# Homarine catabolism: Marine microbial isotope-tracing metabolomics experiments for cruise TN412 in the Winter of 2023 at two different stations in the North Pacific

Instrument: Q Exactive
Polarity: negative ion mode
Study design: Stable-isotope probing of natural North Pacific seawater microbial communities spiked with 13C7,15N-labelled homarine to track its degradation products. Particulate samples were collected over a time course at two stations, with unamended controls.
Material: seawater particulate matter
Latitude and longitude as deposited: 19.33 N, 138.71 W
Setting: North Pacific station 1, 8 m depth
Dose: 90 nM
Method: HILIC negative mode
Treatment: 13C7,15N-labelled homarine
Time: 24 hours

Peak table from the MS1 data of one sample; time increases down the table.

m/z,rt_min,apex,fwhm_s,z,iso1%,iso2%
119.034,8.25,3.7e4,37,-,-,-
129.055,8.25,3.6e4,14,-,-,-
95.975,8.27,4.2e4,44,-,-,-
377.984,8.27,3.0e4,7,-,-,-
61.003,8.28,1.8e5,4,-,-,-
61.017,8.28,6.9e4,35,-,-,-
133.050,8.30,5.3e4,17,-,-,-
138.940,8.30,3.2e4,22,-,-,-
83.024,8.31,1.7e5,5,-,-,-
107.035,8.31,1.3e5,4,-,-,-
109.040,8.31,1.2e5,5,-,-,-
98.024,8.31,8.1e4,38,-,-,-
82.029,8.31,5.5e4,4,-,-,-
61.010,8.31,3.8e4,10,-,-,-
212.876,8.31,2.7e4,5,-,-,-
61.010,8.33,5.7e4,21,-,-,-
82.040,8.33,5.0e4,6,-,-,-
63.991,8.33,2.8e4,14,-,-,-
273.077,8.34,2.6e4,11,-,-,-
115.003,8.36,4.1e4,12,-,-,-
162.041,8.39,1.7e5,15,-,-,-
61.004,8.39,7.0e4,14,-,-,-
82.960,8.41,3.6e4,17,-,-,-
159.029,8.44,1.2e5,21,-,-,-
238.128,8.44,2.7e4,9,-,-,-
190.009,8.45,4.2e4,27,-,-,-
123.901,8.45,3.8e4,12,-,-,-
213.013,8.48,4.0e4,21,-,-,-
161.045,8.48,4.0e4,28,-,-,-
135.970,8.50,5.5e4,82,-,-,-
109.941,8.50,3.3e4,18,-,-,-
211.278,8.50,2.2e4,7,-,-,-
61.027,8.51,7.7e4,19,-,-,-
79.956,8.51,6.9e4,6,-,-,-
150.016,8.53,8.9e4,20,-,-,-
129.055,8.53,2.9e4,6,-,-,-
171.138,8.54,4.4e4,62,-,-,-
129.031,8.54,4.1e4,10,-,-,-
151.039,8.56,4.4e4,40,-,-,-
111.019,8.61,4.7e4,31,-,-,-
96.984,8.61,2.2e4,7,-,-,-
139.016,8.64,1.1e5,8,-,-,-
114.935,8.64,5.1e4,9,-,-,-
194.939,8.64,5.0e4,17,-,-,-
145.051,8.64,4.1e4,10,-,-,-
157.011,8.65,4.0e4,6,-,-,-
114.019,8.65,3.1e4,10,-,-,-
78.918,8.67,3.6e4,4,-,-,-
129.031,8.69,2.6e4,6,-,-,-
377.984,8.70,3.4e4,20,-,-,-
167.053,8.70,3.3e4,15,-,-,-
61.027,8.73,7.3e4,10,-,-,-
148.051,8.73,3.9e4,7,-,-,-
163.061,8.73,3.1e4,11,-,-,-
377.143,8.75,3.7e4,18,-,-,-
124.051,8.76,2.6e4,7,-,-,-
93.033,8.78,2.3e5,282,-,-,-
61.004,8.78,8.7e4,17,-,-,-
95.024,8.78,4.2e4,10,-,-,-
72.008,8.78,3.3e4,8,-,-,-
92.049,8.80,1.3e5,37,-,-,-
210.059,8.80,1.2e5,20,-,-,-
96.008,8.80,3.0e4,10,-,-,-
212.876,8.81,3.7e4,33,-,-,-
107.035,8.83,2.2e5,7,-,-,-
132.056,8.83,1.1e5,11,-,-,-
180.052,8.83,7.9e4,9,-,-,-
61.036,8.83,7.6e4,44,-,-,-
61.027,8.83,7.3e4,23,-,-,-
99.019,8.83,5.0e4,6,-,-,-
111.019,8.83,4.8e4,20,-,-,-
283.630,8.83,4.1e4,128,-,-,-
114.019,8.83,3.0e4,8,-,-,-
90.970,8.84,1.5e5,43,-,-,-
212.132,8.84,5.0e4,250,-,-,-
199.170,8.84,4.3e4,49,-,-,-
99.044,8.84,2.7e4,8,-,-,-
96.976,8.86,9.9e4,118,-,-,-
112.998,8.86,5.7e4,20,-,-,-
61.017,8.86,5.3e4,7,-,-,-
164.035,8.86,5.1e4,38,-,-,-
61.010,8.86,4.6e4,17,-,-,-
119.034,8.87,4.3e4,6,-,-,-
109.040,8.89,1.8e5,9,-,-,-
214.081,8.89,1.5e5,69,-,-,-
92.024,8.89,9.7e4,16,-,-,-
81.045,8.89,5.8e4,9,-,-,-
133.051,8.89,4.8e4,6,-,-,-
109.941,8.89,4.7e4,21,-,-,-
123.901,8.89,3.2e4,25,-,-,-
136.051,8.89,2.7e4,9,-,-,-
137.940,8.90,1.8e5,45,-,-,-
115.003,8.90,5.3e4,54,-,-,-
226.988,8.90,3.4e4,17,-,-,-
140.071,8.90,3.3e4,8,-,-,-
77.968,8.90,2.7e4,8,-,-,-
146.045,8.92,7.5e4,11,-,-,-
144.975,8.92,3.9e4,31,-,-,-
228.070,8.93,3.0e4,8,-,-,-
61.001,8.95,1.8e5,5,-,-,-
102.055,8.95,1.0e5,138,-,-,-
212.017,8.95,6.2e4,31,-,-,-
61.007,8.95,4.6e4,10,-,-,-
406.903,8.95,4.3e4,10,-,-,-
194.906,8.96,8.3e4,33,-,-,-
114.935,8.96,4.2e4,23,-,-,-
78.918,8.96,4.1e4,14,-,-,-
61.017,8.98,8.8e4,15,-,-,-
232.925,8.98,3.5e4,31,-,-,-
250.037,8.99,5.4e4,45,-,-,-
101.980,8.99,4.0e4,27,-,-,-
211.278,8.99,4.0e4,29,-,-,-
78.966,8.99,3.2e4,24,-,-,-
117.928,9.01,6.1e4,19,-,-,-
212.132,9.01,4.4e4,40,-,-,-
99.925,9.01,3.7e4,9,-,-,-
172.023,9.03,1.1e5,11,-,-,-
134.972,9.03,3.0e4,12,-,-,-
107.035,9.04,1.3e5,13,-,-,-
72.992,9.04,4.2e4,18,-,-,-
133.015,9.04,3.5e4,7,-,-,-
138.940,9.06,3.2e4,10,-,-,-
61.010,9.07,6.8e4,13,-,-,-
61.036,9.09,7.5e4,21,-,-,-
157.011,9.09,4.9e4,22,-,-,-
312.012,9.10,8.9e4,26,-,-,-
113.060,9.12,2.3e4,11,-,-,-
141.001,9.15,9.8e4,71,-,-,-
293.176,9.15,4.9e4,17,-,-,-
284.268,9.15,4.3e4,26,-,-,-
77.968,9.16,3.9e4,15,-,-,-
61.004,9.18,1.2e5,25,-,-,-
82.960,9.18,3.1e4,12,-,-,-
221.154,9.18,3.0e4,14,-,-,-
61.004,9.19,7.7e4,13,-,-,-
114.935,9.19,3.9e4,20,-,-,-
228.070,9.19,3.4e4,6,-,-,-
199.170,9.21,3.8e4,12,-,-,-
143.070,9.21,2.7e4,8,-,-,-
161.045,9.23,4.5e4,10,-,-,-
95.979,9.24,1.5e5,111,-,-,-
137.035,9.24,9.3e4,11,-,-,-
93.045,9.24,7.1e4,6,-,-,-
406.903,9.24,3.6e4,10,-,-,-
78.966,9.24,2.7e4,11,-,-,-
393.957,9.26,2.6e4,8,-,-,-
253.093,9.27,1.4e5,11,-,-,-
117.018,9.27,3.2e4,14,-,-,-
71.013,9.29,5.8e4,17,-,-,-
275.075,9.29,3.5e4,9,-,-,-
83.024,9.32,1.7e5,4,-,-,-
109.040,9.32,1.5e5,8,-,-,-
107.035,9.32,1.1e5,12,-,-,-
170.996,9.32,1.1e5,67,-,-,-
316.089,9.32,2.9e4,6,-,-,-
154.947,9.33,1.7e5,43,-,-,-
272.019,9.33,8.7e4,54,-,-,-
194.939,9.33,5.0e4,27,-,-,-
92.024,9.33,4.9e4,7,-,-,-
144.975,9.33,4.4e4,24,-,-,-
95.024,9.33,2.9e4,6,-,-,-
244.906,9.35,5.2e4,18,-,-,-
123.901,9.36,3.3e4,23,-,-,-
156.942,9.38,9.2e4,39,-,-,-
222.915,9.38,6.3e4,42,-,-,-
173.957,9.38,6.1e4,48,-,-,-
355.098,9.38,4.4e4,21,-,-,-
226.989,9.38,3.0e4,10,-,-,-
103.998,9.39,9.9e4,121,-,-,-
377.983,9.39,4.2e4,30,-,-,-
151.039,9.39,4.1e4,24,-,-,-
206.046,9.41,1.3e5,112,-,-,-
151.025,9.43,8.6e4,8,-,-,-
162.077,9.43,4.4e4,6,-,-,-
99.925,9.43,3.4e4,13,-,-,-
116.071,9.43,3.2e4,9,-,-,-
168.049,9.44,1.2e5,170,-,-,-
61.017,9.44,1.2e5,21,-,-,-
208.110,9.44,7.5e4,14,-,-,-
94.992,9.44,7.3e4,44,-,-,-
72.992,9.44,4.5e4,8,-,-,-
71.013,9.44,3.0e4,6,-,-,-
148.112,9.46,5.0e4,6,-,-,-
138.941,9.46,3.4e4,7,-,-,-
417.229,9.47,4.0e4,9,-,-,-
406.903,9.47,2.6e4,9,-,-,-
201.113,9.49,4.0e4,6,-,-,-
146.045,9.49,3.5e4,19,-,-,-
165.894,9.52,1.1e5,6,-,-,-
120.908,9.52,8.9e4,8,-,-,-
269.961,9.52,5.5e4,5,-,-,-
92.024,9.52,5.4e4,6,-,-,-
283.630,9.52,4.0e4,13,-,-,-
162.901,9.52,3.2e4,6,-,-,-
267.963,9.53,5.7e4,6,-,-,-
61.027,9.55,6.5e4,14,-,-,-
146.024,9.55,4.9e4,27,-,-,-
118.910,9.56,6.9e4,13,-,-,-
356.876,9.58,1.4e5,7,-,-,-
358.874,9.58,1.3e5,8,-,-,-
